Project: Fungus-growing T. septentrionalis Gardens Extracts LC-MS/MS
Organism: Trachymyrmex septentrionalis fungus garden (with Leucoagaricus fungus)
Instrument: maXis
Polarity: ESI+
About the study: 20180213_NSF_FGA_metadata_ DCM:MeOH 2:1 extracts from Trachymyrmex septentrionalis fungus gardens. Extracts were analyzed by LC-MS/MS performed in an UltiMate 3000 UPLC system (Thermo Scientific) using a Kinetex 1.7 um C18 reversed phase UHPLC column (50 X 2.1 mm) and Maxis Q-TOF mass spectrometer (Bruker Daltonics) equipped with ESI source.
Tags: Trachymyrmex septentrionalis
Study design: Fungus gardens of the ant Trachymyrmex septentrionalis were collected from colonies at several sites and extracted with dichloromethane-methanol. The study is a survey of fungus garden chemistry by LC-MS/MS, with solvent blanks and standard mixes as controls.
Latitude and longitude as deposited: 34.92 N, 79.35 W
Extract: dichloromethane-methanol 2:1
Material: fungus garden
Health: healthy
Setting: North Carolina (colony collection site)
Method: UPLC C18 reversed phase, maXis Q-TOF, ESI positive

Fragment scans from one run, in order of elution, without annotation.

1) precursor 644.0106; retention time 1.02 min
288.964 [11], 331.932 [11], 350.946 [11], 397.969 [10], 520.015 [15], 562.719 [10], 602.012 [25], 622.025 [16], 642.014 [15], 644.012 [100]

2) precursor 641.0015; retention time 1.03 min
330.946 [15], 435.875 [12], 476.003 [15], 510.808 [13], 585.096 [17], 597.708 [12], 602.025 [100], 603.023 [22], 621.992 [13], 631.000 [13]

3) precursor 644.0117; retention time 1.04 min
186.961 [10], 391.971 [8], 540.421 [7], 569.772 [8], 599.936 [7], 599.959 [7], 601.969 [7], 602.012 [60], 641.005 [18], 644.010 [100]

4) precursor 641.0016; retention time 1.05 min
189.006 [18], 388.404 [17], 449.060 [21], 496.973 [22], 508.683 [18], 511.287 [18], 596.410 [19], 602.022 [100], 602.172 [21], 641.004 [23]

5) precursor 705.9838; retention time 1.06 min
444.806 [7], 484.894 [8], 521.655 [8], 562.061 [10], 583.009 [8], 602.027 [20], 603.037 [17], 644.015 [58], 685.995 [11], 705.982 [100]

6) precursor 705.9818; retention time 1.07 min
455.984 [13], 506.842 [14], 582.019 [18], 602.034 [40], 603.042 [9], 605.041 [11], 644.006 [91], 645.001 [21], 685.968 [16], 705.978 [100]

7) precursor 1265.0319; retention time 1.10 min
254.987 [15], 516.855 [9], 537.583 [11], 567.683 [8], 622.757 [10], 643.909 [10], 644.014 [100], 645.012 [14], 1104.440 [8], 1139.420 [10]

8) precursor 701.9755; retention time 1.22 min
346.820 [8], 417.722 [11], 438.010 [9], 489.949 [9], 522.754 [7], 540.000 [11], 622.082 [11], 643.951 [8], 644.010 [100], 645.027 [17]

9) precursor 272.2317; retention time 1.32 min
100.110 [39], 101.112 [6], 158.926 [6], 186.919 [11], 209.165 [53], 227.174 [100], 228.170 [9]

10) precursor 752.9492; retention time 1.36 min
129.101 [16], 478.003 [13], 602.013 [19], 622.016 [11], 675.005 [13], 696.954 [12], 697.951 [13], 705.981 [100], 706.991 [12], 717.934 [15]

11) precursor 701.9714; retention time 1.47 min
251.959 [9], 478.013 [8], 518.005 [9], 566.734 [7], 582.024 [9], 584.802 [9], 602.023 [36], 644.014 [100], 675.941 [7], 685.991 [7]

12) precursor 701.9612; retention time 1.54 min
220.925 [15], 353.838 [12], 552.706 [12], 602.093 [12], 621.703 [13], 622.036 [15], 644.015 [100], 644.981 [22], 680.976 [16], 685.977 [14]

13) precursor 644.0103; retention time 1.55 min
204.967 [8], 270.976 [12], 276.830 [12], 310.995 [8], 329.954 [10], 455.976 [9], 542.002 [21], 601.918 [10], 602.023 [52], 644.006 [100]

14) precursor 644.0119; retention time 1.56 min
269.942 [10], 273.916 [9], 312.942 [10], 539.992 [12], 582.013 [11], 602.026 [72], 619.934 [9], 619.981 [13], 639.973 [9], 644.008 [100]

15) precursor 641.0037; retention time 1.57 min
288.892 [7], 496.727 [5], 500.777 [6], 517.986 [9], 542.000 [9], 582.005 [10], 602.024 [100], 603.013 [7], 607.386 [5], 641.005 [17]

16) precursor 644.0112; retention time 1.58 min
288.988 [12], 324.892 [15], 378.065 [11], 459.980 [11], 495.883 [11], 582.012 [28], 598.972 [12], 602.029 [75], 639.959 [13], 644.006 [100]

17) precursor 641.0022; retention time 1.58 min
518.014 [5], 529.951 [9], 538.012 [22], 540.008 [17], 559.391 [6], 596.018 [11], 601.931 [7], 602.027 [100], 603.016 [22], 641.002 [64]

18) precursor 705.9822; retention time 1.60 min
360.754 [10], 582.012 [34], 601.925 [10], 602.020 [29], 603.015 [15], 644.011 [78], 658.968 [10], 685.965 [26], 698.986 [12], 705.975 [100]

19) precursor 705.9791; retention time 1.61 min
148.922 [8], 291.934 [8], 302.918 [9], 393.955 [8], 582.014 [12], 601.383 [10], 602.025 [62], 644.015 [100], 685.974 [11], 705.986 [51]

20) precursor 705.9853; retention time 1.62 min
105.043 [16], 250.769 [15], 331.953 [18], 540.002 [15], 602.016 [34], 603.010 [22], 644.014 [100], 645.021 [35], 685.978 [50], 705.980 [99]

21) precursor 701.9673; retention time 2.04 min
322.063 [17], 430.832 [14], 582.039 [26], 602.027 [20], 639.975 [13], 644.014 [100], 645.028 [22], 657.962 [20], 685.988 [22], 695.957 [15]

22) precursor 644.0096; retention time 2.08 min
290.974 [11], 454.999 [11], 562.019 [14], 601.949 [11], 602.021 [81], 603.032 [18], 606.360 [14], 619.970 [12], 639.963 [24], 644.001 [100]

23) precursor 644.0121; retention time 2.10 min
209.951 [13], 331.005 [12], 458.009 [12], 493.911 [19], 540.007 [24], 582.019 [23], 602.024 [100], 602.220 [12], 603.019 [28], 644.016 [67]

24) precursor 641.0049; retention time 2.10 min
352.964 [7], 353.847 [5], 358.957 [6], 456.001 [8], 539.994 [10], 602.026 [100], 602.090 [7], 603.015 [12], 603.106 [6], 641.011 [9]

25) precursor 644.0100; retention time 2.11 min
134.940 [14], 187.955 [13], 248.911 [15], 459.954 [12], 538.011 [11], 581.968 [12], 582.013 [13], 602.033 [100], 603.028 [13], 639.972 [14]

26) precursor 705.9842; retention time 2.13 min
267.939 [14], 481.912 [18], 582.020 [27], 601.997 [44], 617.983 [16], 622.025 [22], 644.009 [75], 645.018 [22], 685.955 [35], 705.981 [100]

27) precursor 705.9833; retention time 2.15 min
503.010 [18], 517.998 [16], 577.937 [18], 582.013 [15], 602.028 [100], 603.034 [22], 644.011 [98], 665.978 [16], 685.988 [16], 705.983 [98]

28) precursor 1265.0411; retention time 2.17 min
428.434 [5], 644.006 [100], 645.009 [24], 646.010 [14], 710.867 [4], 810.628 [7], 974.709 [5], 1055.827 [4], 1133.770 [5], 1202.991 [7]

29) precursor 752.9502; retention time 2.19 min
172.977 [18], 198.886 [17], 532.843 [17], 574.729 [16], 577.885 [17], 697.961 [25], 705.966 [100], 706.623 [19], 715.967 [17], 729.924 [18]

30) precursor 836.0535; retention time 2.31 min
128.940 [7], 143.986 [7], 215.026 [100], 215.066 [6], 216.023 [16], 217.023 [18], 217.064 [6], 494.163 [6], 608.644 [6], 706.006 [9]
